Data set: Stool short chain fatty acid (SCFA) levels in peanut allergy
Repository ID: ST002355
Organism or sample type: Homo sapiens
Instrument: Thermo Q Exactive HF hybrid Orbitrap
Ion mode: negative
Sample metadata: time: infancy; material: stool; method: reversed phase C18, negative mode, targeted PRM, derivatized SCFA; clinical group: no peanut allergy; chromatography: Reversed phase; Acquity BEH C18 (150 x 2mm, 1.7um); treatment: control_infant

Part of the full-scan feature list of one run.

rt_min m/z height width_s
5.03 218.9700 5.2e3 42
5.03 171.1019 3.7e3 6
5.04 355.0719 5.2e3 5
5.04 164.0457 4.7e3 2
5.04 191.1071 3.8e3 3
5.04 327.8594 4.9e3 10
5.04 433.8368 4.8e3 10
5.04 238.8701 4.7e3 4
5.04 489.8712 4.7e3 12
5.04 162.8382 4.6e3 1
5.04 162.9816 4.4e3 11
5.05 196.9463 1.5e4 25
5.05 268.9071 3.6e3 2
5.05 360.1051 1.2e4 6
5.05 328.8945 5.2e3 13
5.05 226.0694 3.8e3 8
5.05 241.9135 3.7e3 6
5.05 259.9097 3.6e3 6
5.06 207.9840 6.8e3 9
5.06 244.9477 5.0e3 39
5.06 333.9296 4.2e3 5
5.06 288.9531 3.9e3 4
5.06 186.0013 3.8e3 4
5.06 353.8565 4.7e3 3
5.06 196.9433 4.5e3 6
5.06 249.0302 4.3e3 8
5.06 156.9866 3.8e3 5
5.06 320.8863 6.7e3 34
5.06 340.8862 3.9e3 4
5.06 289.8902 3.6e3 4
5.07 425.0719 6.5e3 3
5.07 230.8997 4.8e3 7
5.07 325.9065 3.9e3 2
5.07 257.9086 3.6e3 4
5.07 154.9318 4.9e3 5
5.07 219.8622 4.3e3 5
5.07 210.9494 4.3e3 3
5.07 240.8706 4.2e3 6
5.07 373.9053 3.8e3 7
5.08 312.0839 6.1e3 3
5.08 194.9881 4.8e3 8
5.08 215.9261 4.6e3 8
5.08 172.9817 4.3e3 9
5.08 211.0971 3.6e3 6
5.08 199.0970 4.2e3 8
5.09 264.9093 4.9e3 8
5.09 201.0763 4.8e3 2
5.09 387.1147 3.7e3 2
5.10 174.9148 6.4e3 2
5.10 389.8915 6.1e3 12
5.10 208.9732 4.8e3 6
5.10 221.8001 4.2e3 2
5.10 258.0384 4.0e3 8
5.10 316.8490 3.7e3 5
5.10 365.8491 3.7e3 3
5.10 300.0677 3.6e3 2
5.10 240.9027 4.7e3 17
5.10 213.0222 3.9e3 6
5.10 299.8411 3.9e3 2
5.11 180.9300 6.9e3 3
5.11 162.8382 4.4e3 3
5.11 333.8387 4.3e3 9
5.11 216.0127 7.5e3 9
5.11 348.8592 5.6e3 15
5.11 259.0137 4.3e3 27
5.12 171.0192 6.0e3 16
5.12 195.9240 3.6e3 3
5.12 180.9227 7.0e3 4
5.12 181.9168 5.4e3 26
5.12 159.9643 3.7e3 4
5.13 287.9129 5.8e3 27
5.13 257.0489 4.4e3 6
5.13 316.8745 4.0e3 2
5.13 157.8715 1.1e4 6
5.13 323.0997 9.9e3 3
5.13 160.9145 4.7e3 3
5.13 385.8737 4.3e3 4
5.13 334.8806 4.0e3 3
5.14 189.8700 4.3e3 6
5.14 166.9259 7.6e3 36
5.14 231.8710 5.6e3 4
5.14 187.9338 4.9e3 6
5.14 159.8685 4.7e3 10
5.14 353.8565 4.4e3 4
5.14 159.8859 4.0e3 4
5.14 158.0143 3.8e3 2
5.14 235.9621 3.7e3 2
5.15 181.0157 5.9e3 9
5.15 303.9320 5.0e3 8
5.15 416.8469 4.8e3 5
5.15 402.8988 4.8e3 5
5.15 195.9065 4.4e3 5
5.15 211.9076 3.6e3 1
5.15 235.9903 1.3e4 9
5.15 276.9221 5.3e3 12
5.15 180.8122 4.7e3 8
5.15 323.9093 4.0e3 4
5.16 157.8711 9.6e3 5
5.16 174.9964 8.0e3 9
5.16 267.0463 6.7e3 22
5.16 247.8847 4.3e3 2
5.16 340.8862 4.0e3 6
5.16 208.9731 3.7e3 2
5.16 222.9107 1.0e4 94
5.16 222.8989 6.0e3 52
5.16 189.9204 4.9e3 3
5.16 280.9194 4.9e3 27
5.16 198.8846 3.9e3 4
5.17 236.7588 1.1e4 6
5.17 405.8764 5.8e3 6
5.17 257.9086 5.4e3 2
5.17 234.0519 4.1e3 4
5.17 218.9340 3.9e3 5
5.17 372.9040 8.3e3 8
5.17 303.9375 4.8e3 15
5.17 290.9033 3.9e3 4
5.18 361.9672 2.3e4 4
5.18 235.8615 1.3e4 7
5.18 174.9141 7.5e3 12
5.18 371.0060 6.8e3 3
5.18 398.9514 6.2e3 3
5.18 210.9495 4.7e3 34
5.18 361.0462 1.7e4 4
5.18 389.0249 9.3e3 3
5.18 461.0243 7.8e3 3
5.18 397.9724 6.8e3 3
5.18 182.9208 5.8e3 51
5.18 163.0392 5.7e3 20
5.18 363.9648 3.7e3 4
5.19 361.0557 1.8e4 3
5.19 381.0147 9.1e3 3
5.19 180.9228 8.3e3 9
5.19 321.0372 2.2e4 4
5.19 393.0368 1.6e4 4
5.19 475.9886 1.6e4 4
5.19 467.0409 1.1e4 3
5.19 224.9128 6.2e3 63
5.19 154.9456 4.7e3 6
5.19 156.9866 4.4e3 3
5.19 369.9982 4.3e3 3
5.19 367.0427 4.1e3 2
5.19 240.8706 3.9e3 2
5.19 204.8923 3.6e3 3
5.20 362.9753 2.0e4 4
5.20 348.0562 8.7e3 3
5.20 396.9538 6.0e3 3
5.20 365.0038 5.6e3 3
5.20 161.0447 4.8e3 4
5.20 383.0377 4.5e3 3
5.20 162.9816 4.1e3 9
5.20 252.9966 1.3e4 97
5.20 323.0343 8.0e3 4
5.20 259.9096 4.4e3 3
5.20 334.8806 4.3e3 10
5.20 255.8817 4.2e3 6
5.21 171.1018 5.6e3 8
5.21 216.9281 4.4e3 4
5.21 235.9622 3.7e3 5
5.22 235.9900 1.3e4 10
5.22 207.9838 6.6e3 10
5.22 311.9345 6.3e3 55
5.22 213.8872 5.5e3 18
5.22 184.8959 4.0e3 3
5.22 418.8461 3.7e3 7
5.22 174.9962 8.0e3 10
5.22 166.9259 7.3e3 8
5.22 198.8848 4.6e3 10
5.22 389.8915 4.5e3 23
5.22 231.8536 4.4e3 7
5.22 164.0457 4.3e3 2
5.22 257.9086 4.2e3 10
5.23 272.0349 6.3e3 3
5.23 306.0845 6.0e3 3
5.23 255.8221 5.4e3 18
5.23 309.1205 5.4e3 3
5.23 275.9937 5.3e3 3
5.23 286.9698 5.0e3 4
5.23 172.9817 4.5e3 5
5.23 194.9881 4.4e3 8
5.23 208.9731 4.2e3 5
5.23 294.9853 3.9e3 22
5.23 211.9077 3.7e3 4
5.23 231.8711 4.7e3 9
5.23 284.9248 4.1e3 2
5.23 157.0861 3.8e3 1
5.23 287.0886 3.7e3 1
5.24 157.8715 1.0e4 5
5.24 321.9117 4.4e3 3
5.24 199.0970 3.7e3 4
5.24 303.9375 5.3e3 3
5.24 356.8879 4.5e3 3
5.24 324.9426 4.4e3 12
5.25 274.9603 4.2e3 5
5.25 241.9135 4.1e3 3
5.25 211.0971 4.0e3 5
5.25 289.8855 3.7e3 7
5.25 204.8923 3.6e3 3
5.25 216.9091 4.6e3 8
5.25 159.8859 4.3e3 4
5.25 402.8990 4.0e3 3
